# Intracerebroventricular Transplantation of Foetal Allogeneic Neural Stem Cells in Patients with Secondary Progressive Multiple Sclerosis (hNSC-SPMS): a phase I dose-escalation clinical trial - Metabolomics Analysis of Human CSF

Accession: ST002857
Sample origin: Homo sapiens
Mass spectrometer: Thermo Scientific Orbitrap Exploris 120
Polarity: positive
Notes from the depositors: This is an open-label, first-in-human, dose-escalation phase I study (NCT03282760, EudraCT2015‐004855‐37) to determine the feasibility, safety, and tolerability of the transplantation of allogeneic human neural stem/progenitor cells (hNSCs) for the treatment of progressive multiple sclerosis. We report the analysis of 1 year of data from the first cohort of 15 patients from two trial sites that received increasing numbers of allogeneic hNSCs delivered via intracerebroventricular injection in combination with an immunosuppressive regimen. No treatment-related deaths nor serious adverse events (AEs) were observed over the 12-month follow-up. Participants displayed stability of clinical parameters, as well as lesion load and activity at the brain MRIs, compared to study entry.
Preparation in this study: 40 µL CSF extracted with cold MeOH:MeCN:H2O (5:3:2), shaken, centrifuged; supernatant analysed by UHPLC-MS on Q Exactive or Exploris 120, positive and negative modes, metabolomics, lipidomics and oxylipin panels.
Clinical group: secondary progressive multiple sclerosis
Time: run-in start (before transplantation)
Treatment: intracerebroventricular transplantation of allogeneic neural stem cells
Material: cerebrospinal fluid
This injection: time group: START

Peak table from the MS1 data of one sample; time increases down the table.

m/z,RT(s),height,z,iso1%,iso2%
480.3897,190,1.1e5,1,26,-
543.3871,190,9.3e4,1,26,-
402.3344,190,7.3e4,1,33,-
99.0555,190,4.4e5,-,-,-
113.0711,190,4.3e5,-,-,-
124.0871,190,4.3e5,-,-,-
83.0605,190,3.7e5,-,-,-
87.0918,190,1.7e5,-,-,-
101.0712,190,7.7e4,-,-,-
408.3086,190,4.0e5,1,28,-
228.1958,190,3.0e5,1,12,-
226.1802,190,1.8e5,1,16,-
244.1907,190,1.7e5,1,18,-
499.3609,190,1.6e5,1,30,-
597.1168,190,8.9e4,1,51,36
250.1777,190,6.2e4,-,-,-
209.1536,190,5.0e4,-,-,-
436.3635,191,1.2e5,1,25,-
498.9015,191,7.9e5,-,-,-
566.8889,191,4.7e5,1,9,5
781.1883,191,4.3e5,1,65,44
406.9526,191,4.7e4,-,-,-
702.8640,191,3.2e5,-,-,-
634.8765,191,3.0e5,1,12,-
571.1681,191,3.0e5,1,42,22
540.8897,191,2.9e5,-,-,-
397.2925,191,2.9e5,1,21,-
455.3346,191,2.9e5,1,28,-
770.8514,191,1.7e5,-,-,-
420.8851,191,1.5e5,-,-,-
627.1192,191,1.0e5,1,43,-
906.8266,191,8.0e4,-,-,-
474.9402,191,4.9e4,-,-,-
608.8773,191,2.6e5,-,-,-
838.8388,191,1.5e5,1,13,-
649.1458,191,6.1e4,1,62,42
411.3083,192,1.5e5,1,24,-
352.8976,192,1.1e5,-,-,-
431.9173,192,1.0e5,1,35,-
124.0871,192,2.9e5,-,-,-
83.0605,192,1.8e5,-,-,-
182.9851,192,1.1e5,-,-,-
103.9555,192,1.9e5,-,-,-
912.1976,192,1.5e5,1,90,74
917.1532,192,1.2e5,-,-,-
472.9021,193,2.4e5,-,-,-
635.0725,193,1.6e5,1,41,34
642.1751,193,7.8e4,1,49,34
597.1168,193,6.3e4,-,-,-
915.1965,193,6.1e4,1,55,19
624.8476,193,5.1e4,-,-,-
334.3105,193,2.4e5,1,25,-
354.3367,193,6.9e4,1,20,-
692.8351,193,6.2e4,-,-,-
918.1537,193,1.0e5,1,81,-
663.1404,193,5.3e4,1,45,37
841.1573,193,4.9e4,1,76,-
521.2036,194,1.4e5,1,38,23
845.1131,194,8.4e4,1,76,66
860.1658,194,1.7e5,1,69,39
854.2100,194,4.7e4,-,-,-
859.1651,194,1.9e5,-,-,-
799.1625,194,1.2e5,1,64,59
126.1027,194,1.1e5,-,-,-
709.1484,194,8.4e4,1,64,33
248.1476,194,6.9e4,-,-,-
153.1135,194,6.5e4,-,-,-
112.0871,194,6.5e4,-,-,-
101.0711,194,5.9e4,-,-,-
935.1635,194,8.2e4,1,82,66
99.0555,195,7.0e5,-,-,-
124.0870,195,4.6e5,-,-,-
83.0605,195,4.2e5,-,-,-
140.0683,195,1.5e5,-,-,-
267.2682,195,5.7e4,-,-,-
82.0526,195,5.5e4,-,-,-
381.2976,195,5.2e4,1,33,-
630.1747,195,4.3e5,1,45,29
479.3709,195,1.2e5,1,32,-
635.1301,195,7.8e5,1,47,28
703.1173,195,2.8e5,1,55,39
657.1126,195,1.6e5,1,47,30
639.1011,195,1.4e5,1,55,38
725.0993,195,1.0e5,1,42,38
717.0787,195,9.6e4,1,62,45
763.0841,196,4.5e5,1,58,39
783.1673,196,3.9e5,1,70,48
655.1042,196,1.0e5,1,50,-
785.0660,196,1.0e5,1,77,70
778.2118,196,8.7e4,1,71,48
853.0536,196,4.6e4,1,80,-
334.3106,196,1.6e5,1,24,-
715.1544,196,5.9e4,1,67,-
663.1401,196,6.4e4,1,59,63
664.2861,196,4.2e5,1,54,28
87.0918,196,1.4e5,-,-,-
124.0871,197,4.3e5,-,-,-
113.0711,197,4.0e5,-,-,-
83.0605,197,3.1e5,-,-,-
702.2141,197,2.2e5,-,-,-
704.2115,197,1.2e5,-,-,-
101.0711,197,9.1e4,-,-,-
776.1576,197,7.5e4,1,57,-
112.0181,197,5.3e4,-,-,-
933.2040,197,4.9e4,-,-,-
114.0735,197,9.7e4,-,-,-
846.1142,197,7.6e4,-,-,-
130.1591,198,1.7e5,-,-,-
429.0889,198,6.3e5,-,-,-
769.1256,198,5.7e5,1,68,41
299.0618,198,5.4e5,-,-,-
373.0807,198,4.0e5,-,-,-
619.1173,198,3.5e5,-,-,-
242.0739,198,3.4e5,-,-,-
249.0585,198,3.1e5,-,-,-
375.0952,198,3.0e5,-,-,-
298.0821,198,3.0e5,-,-,-
322.0776,198,2.9e5,-,-,-
158.4125,198,2.6e5,-,-,-
616.1414,198,2.4e5,-,-,-
190.0715,198,2.2e5,-,-,-
73.0465,198,1.3e5,-,-,-
264.0903,198,5.1e5,-,-,-
308.0257,198,4.3e5,-,-,-
391.1089,198,2.2e5,-,-,-
225.0429,198,1.9e5,-,-,-
299.0793,198,1.6e5,-,-,-
207.0324,199,3.4e5,-,-,-
167.0554,199,3.2e5,-,-,-
149.0449,199,3.1e5,-,-,-
596.1381,199,2.8e5,1,53,-
770.8516,199,2.8e5,-,-,-
620.1250,199,2.8e5,-,-,-
691.1095,199,2.7e5,-,-,-
382.0447,199,1.9e5,-,-,-
270.9778,199,1.8e5,-,-,-
431.0865,199,1.4e5,-,-,-
654.2107,199,8.4e5,1,59,-
390.1116,199,3.0e5,-,-,-
619.1284,199,2.1e5,-,-,-
281.0518,199,2.0e5,-,-,-
665.0881,199,1.8e5,-,-,-
261.1308,199,1.3e5,-,-,-
616.1641,199,1.2e5,-,-,-
463.1308,200,7.7e5,1,26,-
403.2327,200,7.2e5,-,-,-
331.2843,200,7.0e5,-,-,-
69.0447,200,1.7e5,-,-,-
595.1376,200,5.0e5,-,-,-
114.0735,200,4.3e5,-,-,-
667.1767,200,4.8e5,-,-,-
102.1279,200,2.3e5,-,-,-
627.1192,200,1.9e5,-,-,-
447.0998,200,1.9e5,-,-,-
147.9837,200,1.4e5,-,-,-
89.5068,200,1.3e5,-,-,-
88.1122,200,8.4e4,-,-,-
213.1418,200,7.1e4,-,-,-
702.2140,200,7.7e5,1,63,41
80.0495,200,6.4e5,-,-,-
775.1567,200,3.5e5,1,71,47
912.1972,200,3.1e5,1,59,63
917.1526,200,1.7e5,1,66,70
105.9538,200,7.2e4,-,-,-
112.0181,200,6.9e4,-,-,-
855.2068,200,6.9e4,-,-,-
105.0425,200,5.8e4,-,-,-
744.1765,200,5.4e4,-,-,-
780.1911,201,6.6e5,1,79,59
123.9645,201,1.7e5,-,-,-
75.0998,201,6.7e4,-,-,-
853.1331,201,6.7e4,-,-,-
809.2247,201,5.7e4,-,-,-
693.1174,201,1.5e5,1,58,40
556.1725,201,1.4e5,-,-,-
174.1277,201,9.8e4,-,-,-
745.1542,201,9.1e4,1,75,54
719.2058,201,9.0e4,1,55,44
855.1324,201,4.9e4,-,-,-
739.6066,202,2.8e5,1,39,9
449.2851,202,9.9e4,1,24,-
826.5003,202,6.2e4,-,-,-
341.3051,202,7.9e5,1,23,3
386.2752,202,1.0e5,2,43,-
248.1476,202,8.0e4,-,-,-
267.2683,202,5.8e4,-,-,-
83.0605,203,1.8e5,-,-,-
140.0683,203,1.8e5,-,-,-
861.1630,203,5.0e4,-,-,-
845.1133,203,5.0e5,1,69,53
797.3795,203,1.4e5,1,56,31
411.0938,203,8.9e4,-,-,-
871.3983,203,8.5e4,1,70,47
619.0986,204,4.3e5,1,49,35
614.1432,204,1.9e5,1,58,42
806.2441,204,1.3e5,1,74,56
805.1498,204,1.2e5,1,71,50
840.1573,204,8.7e4,1,83,81
480.1574,204,5.8e4,1,48,-
804.2279,204,4.9e4,-,-,-
